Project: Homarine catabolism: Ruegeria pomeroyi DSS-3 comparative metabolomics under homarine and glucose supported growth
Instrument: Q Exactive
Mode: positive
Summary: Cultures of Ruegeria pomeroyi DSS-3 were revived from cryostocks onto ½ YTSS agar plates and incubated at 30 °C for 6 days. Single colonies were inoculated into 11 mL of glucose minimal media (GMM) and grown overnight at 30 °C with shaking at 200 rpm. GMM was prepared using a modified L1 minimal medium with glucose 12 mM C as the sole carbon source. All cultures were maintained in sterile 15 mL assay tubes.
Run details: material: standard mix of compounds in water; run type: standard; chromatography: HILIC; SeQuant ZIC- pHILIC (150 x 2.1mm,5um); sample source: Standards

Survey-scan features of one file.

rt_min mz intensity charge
23.88 139.0502 2.4e4 -
23.91 161.0502 1.1e5 -
23.91 125.0711 7.7e4 -
23.91 90.5264 5.0e4 -
23.91 233.9803 4.4e4 -
23.91 304.2480 2.7e4 -
23.91 157.1224 2.6e4 -
23.92 224.0551 4.7e4 -
23.92 152.1282 2.9e4 -
23.92 184.0817 2.5e4 -
23.92 150.0662 2.4e4 -
23.92 155.0815 2.3e4 -
23.92 346.9881 2.1e4 -
23.94 86.0844 9.3e4 -
23.94 120.9725 6.9e4 -
23.94 284.9880 6.1e4 -
23.94 171.0434 3.6e4 -
23.94 329.9643 2.5e4 -
23.94 276.1955 2.1e4 -
23.96 223.0582 3.4e4 -
23.96 190.0500 2.6e4 -
23.97 101.0280 3.4e4 -
23.97 108.0579 2.8e4 -
23.97 345.9418 2.6e4 -
23.97 145.0608 2.4e4 -
23.97 144.1384 2.1e4 -
23.99 214.9713 3.2e4 -
23.99 517.8917 2.6e4 -
23.99 179.0105 2.4e4 -
24.00 183.0816 4.0e4 -
24.00 156.9827 3.5e4 -
24.00 542.9402 3.1e4 -
24.00 175.9900 2.1e4 -
24.00 198.1853 2.1e4 -
24.02 60.0674 3.5e4 -
24.02 170.0271 3.1e4 -
24.03 99.0445 3.4e4 -
24.03 132.0656 2.8e4 -
24.03 127.0504 2.8e4 -
24.03 139.0614 2.8e4 -
24.03 204.1236 2.6e4 -
24.05 159.0157 5.7e4 -
24.05 220.9197 3.3e4 -
24.05 172.9585 2.7e4 -
24.05 138.0342 2.6e4 -
24.05 183.1241 2.4e4 -
24.05 142.0863 2.3e4 -
24.05 126.0916 2.1e4 -
24.06 88.1127 4.6e4 -
24.06 61.0494 2.9e4 -
24.06 130.0500 2.2e4 -
24.08 83.5365 3.1e4 -
24.08 142.0483 2.6e4 -
24.08 107.0607 2.2e4 -
24.08 112.0954 2.1e4 -
24.09 167.0129 1.2e5 -
24.09 84.0120 1.0e5 -
24.09 94.5463 8.7e4 -
24.09 226.0531 2.4e4 -
24.11 99.0408 3.6e4 -
24.11 101.0281 3.3e4 -
24.11 160.1082 2.5e4 -
24.13 160.0125 6.4e4 -
24.13 289.9842 2.3e4 -
24.13 311.9663 2.2e4 -
24.16 109.0764 1.0e5 -
24.16 96.0813 2.2e4 -
24.17 123.1170 2.7e4 -
24.17 150.0663 2.6e4 -
24.17 226.1803 2.5e4 -
24.19 102.0343 1.2e5 -
24.19 178.0230 2.6e4 -
24.19 61.0513 2.5e4 -
24.20 119.0454 3.5e4 -
24.20 154.0612 3.5e4 -
24.20 97.0653 3.4e4 -
24.20 137.0710 3.4e4 -
24.20 104.9082 3.3e4 -
24.20 144.1020 3.2e4 -
24.20 158.0312 2.8e4 -
24.20 132.1020 2.5e4 -
24.20 172.0969 2.2e4 -
24.22 128.0820 1.1e5 -
24.22 104.0495 4.7e4 -
24.22 247.9604 3.1e4 -
24.22 171.1379 2.9e4 -
24.22 125.0963 2.8e4 -
24.22 150.0513 2.5e4 -
24.22 163.0753 2.4e4 -
24.22 222.9526 2.4e4 -
24.22 178.1088 2.1e4 -
24.23 158.0150 1.9e5 -
24.23 287.0210 3.6e4 -
24.23 210.0725 2.5e4 -
24.25 76.0764 7.0e4 -
24.25 247.9833 4.0e4 -
24.25 144.0519 3.9e4 -
24.25 240.1426 3.6e4 -
24.25 101.0601 2.8e4 -
24.25 252.1442 2.6e4 -
24.25 184.0374 2.3e4 -
24.26 238.0349 6.1e4 -
24.26 259.0085 4.7e4 -
24.26 270.0117 3.2e4 -
24.26 128.9537 3.1e4 -
24.26 302.9983 2.8e4 -
24.26 177.0264 2.6e4 -
24.26 157.0973 2.6e4 -
24.26 183.0615 2.1e4 -
24.28 112.0873 1.9e5 -
24.28 84.0563 1.9e5 -
24.28 89.0715 1.9e5 -
24.28 94.5462 8.8e4 -
24.28 125.9865 5.8e4 -
24.28 143.1067 3.5e4 -
24.28 125.0198 3.3e4 -
24.28 147.0765 3.1e4 -
24.28 184.0814 2.6e4 -
24.28 181.9388 2.5e4 -
24.28 118.1058 2.1e4 -
24.28 150.1277 2.1e4 -
24.30 128.0820 1.6e5 -
24.30 125.0711 1.0e5 -
24.30 127.0504 4.9e4 -
24.30 60.0816 3.7e4 -
24.30 84.0814 3.0e4 -
24.30 128.0456 2.9e4 -
24.30 221.0173 2.8e4 -
24.30 146.0811 2.4e4 -
24.31 110.0604 3.0e4 -
24.31 155.0815 2.9e4 -
24.31 152.1282 2.6e4 -
24.33 101.0262 1.4e5 -
24.33 216.0055 4.5e4 -
24.33 89.0796 3.4e4 -
24.33 140.1183 2.7e4 -
24.34 91.0548 3.7e4 -
24.34 135.1018 3.3e4 -
24.34 123.0806 3.2e4 -
24.34 150.9765 3.1e4 -
24.34 173.0810 2.5e4 -
24.36 200.0881 2.5e5 1
24.36 95.0609 9.9e4 -
24.36 119.0360 9.1e4 -
24.36 113.0600 3.0e4 -
24.36 174.0874 3.0e4 -
24.36 501.9140 2.8e4 -
24.36 123.1000 2.7e4 -
24.36 112.0953 2.5e4 -
24.37 142.0975 2.6e5 -
24.37 112.0509 1.1e5 -
24.37 345.9418 3.2e4 -
24.39 222.0574 1.3e5 -
24.39 177.0721 6.7e4 -
24.39 187.0565 6.5e4 -
24.39 212.9860 4.1e4 -
24.39 108.0812 3.4e4 -
24.39 108.0448 2.8e4 -
24.39 144.0656 2.6e4 -
24.39 125.0963 2.2e4 -
24.40 185.0233 6.0e4 -
24.40 215.0189 4.8e4 -
24.40 174.1125 4.2e4 -
24.40 157.0860 3.8e4 -
24.40 185.1173 3.7e4 -
24.40 165.0767 3.2e4 -
24.40 172.0969 3.0e4 -
24.40 244.1908 2.9e4 -
24.40 126.0551 2.3e4 -
24.42 128.0194 1.1e5 -
24.42 102.1282 4.4e4 -
24.42 101.0281 3.2e4 -
24.42 110.0091 3.1e4 -
24.42 271.0080 3.0e4 -
24.42 149.0597 2.9e4 -
24.43 96.9578 6.7e4 -
24.43 279.1590 4.0e4 -
24.43 259.1475 3.9e4 -
24.43 104.9082 3.1e4 -
24.43 270.0114 2.7e4 -
24.43 157.1224 2.5e4 -
24.45 103.5513 3.7e4 -
24.45 305.9617 2.9e4 -
24.46 115.0869 1.9e5 -
24.46 136.0456 7.5e4 -
24.46 71.0611 4.1e4 -
24.46 150.0268 3.7e4 -
24.46 113.9640 3.4e4 -
24.48 146.0299 6.2e4 -
24.48 178.0230 3.7e4 -
24.48 114.1029 3.7e4 -
24.48 128.9537 3.5e4 -
24.48 158.0813 2.6e4 -
24.49 184.0815 3.3e4 -
24.49 154.0611 3.3e4 -
24.49 83.0382 3.1e4 -
24.49 105.0744 2.6e4 -
24.49 118.1058 2.2e4 -
24.51 132.9660 1.0e5 -
24.51 140.0045 5.5e4 -
